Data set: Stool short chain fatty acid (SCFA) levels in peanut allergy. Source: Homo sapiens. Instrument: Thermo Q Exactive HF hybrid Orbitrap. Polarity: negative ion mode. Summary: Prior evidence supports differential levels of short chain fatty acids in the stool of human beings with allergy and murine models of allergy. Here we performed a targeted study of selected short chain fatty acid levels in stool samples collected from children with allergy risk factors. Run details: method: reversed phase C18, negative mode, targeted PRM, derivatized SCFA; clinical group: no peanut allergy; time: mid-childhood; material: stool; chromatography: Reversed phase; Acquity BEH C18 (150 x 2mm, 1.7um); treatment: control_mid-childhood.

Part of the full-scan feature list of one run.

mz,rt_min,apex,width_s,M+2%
180.8123,7.82,4.0e3,6,-
181.0154,7.82,5.3e3,12,-
168.0294,7.82,4.3e3,5,-
369.8612,7.82,4.3e3,16,-
303.0401,7.83,7.3e3,5,-
257.1396,7.83,5.7e3,28,-
160.9347,7.83,3.9e3,2,-
347.0669,7.83,5.5e3,2,-
304.9177,7.84,5.2e3,2,-
365.1778,7.84,4.6e3,2,-
416.1753,7.84,1.9e4,3,-
157.8716,7.84,7.9e3,7,-
352.0587,7.84,5.8e3,3,-
370.1697,7.84,4.9e3,2,-
380.9621,7.84,4.7e3,3,-
287.9128,7.84,4.3e3,10,-
338.1591,7.84,4.1e3,2,-
301.1759,7.84,6.9e3,3,-
429.1723,7.84,5.3e3,3,-
163.0393,7.84,4.1e3,6,-
320.0865,7.85,2.2e4,3,-
348.9898,7.85,1.6e4,3,-
315.0950,7.85,1.2e4,3,-
350.9876,7.85,1.2e4,3,-
426.1537,7.85,4.8e3,1,-
397.0216,7.85,4.0e3,2,-
288.0759,7.85,1.1e4,2,-
329.1067,7.85,4.5e3,6,-
235.8610,7.86,9.7e3,4,-
322.8870,7.86,8.0e3,64,-
357.0691,7.86,6.5e3,3,-
273.9235,7.86,5.7e3,64,-
264.9094,7.86,4.8e3,20,-
160.9146,7.86,4.5e3,45,-
235.9923,7.86,4.0e3,2,-
330.0501,7.86,9.4e3,3,-
321.1205,7.86,6.4e3,2,-
273.1346,7.86,4.1e3,9,-
385.8739,7.86,3.9e3,7,-
327.8594,7.86,3.9e3,7,-
257.8192,7.86,3.9e3,5,-
294.0734,7.87,1.1e4,4,-
304.9177,7.87,5.1e3,1,-
187.0137,7.87,4.1e3,4,-
334.8808,7.87,4.1e3,12,-
375.8442,7.87,4.1e3,32,-
250.0833,7.87,7.3e3,3,-
174.0013,7.88,5.0e3,42,-
357.1380,7.89,1.2e4,10,-
308.1446,7.89,7.9e3,3,-
393.8497,7.89,3.9e3,6,-
394.0869,7.89,1.4e4,4,-
341.1430,7.89,6.0e3,19,-
311.8337,7.89,4.0e3,20,-
330.8994,7.90,1.2e4,63,-
313.0984,7.90,4.8e3,2,-
250.1025,7.90,2.7e4,3,-
273.0632,7.90,2.2e4,3,-
327.1274,7.90,1.2e4,10,-
387.0562,7.90,9.2e3,2,-
305.1257,7.90,4.0e3,2,-
280.8985,7.91,8.1e3,32,-
174.9961,7.91,7.2e3,10,-
367.9067,7.92,5.3e3,63,-
322.9981,7.92,4.1e3,2,-
361.0769,7.92,1.7e4,3,-
176.8835,7.92,5.6e3,25,-
247.0837,7.93,1.4e4,3,-
293.0894,7.93,1.2e4,3,-
388.8789,7.93,5.0e3,10,-
357.1745,7.93,6.4e3,9,-
342.9477,7.93,3.9e3,11,-
180.9291,7.93,5.2e3,15,-
179.0707,7.93,4.4e3,18,-
207.8778,7.93,4.2e3,9,-
338.0092,7.95,4.1e3,2,-
343.8938,7.95,3.9e3,20,-
304.9177,7.95,7.2e3,6,-
174.9967,7.95,5.8e3,3,-
168.0295,7.95,4.6e3,3,-
398.1837,7.95,4.3e3,2,-
422.0587,7.96,1.5e4,3,-
382.9744,7.96,7.9e3,4,-
180.9229,7.96,6.2e3,10,-
419.9590,7.96,6.2e3,3,-
287.0807,7.96,5.5e3,3,-
356.0271,7.96,5.4e3,4,-
267.8871,7.96,3.9e3,7,-
277.0468,7.96,1.9e4,2,-
223.0914,7.96,1.1e4,3,-
477.0116,7.96,9.1e3,3,-
404.0195,7.96,8.7e3,3,-
157.8716,7.96,8.7e3,9,-
173.9956,7.96,8.0e3,4,-
189.9206,7.96,7.1e3,43,-
384.0607,7.96,4.5e3,2,-
416.0419,7.96,4.5e3,2,-
223.0949,7.97,1.0e4,9,-
184.0245,7.97,7.9e3,3,-
344.0421,7.97,7.4e3,3,-
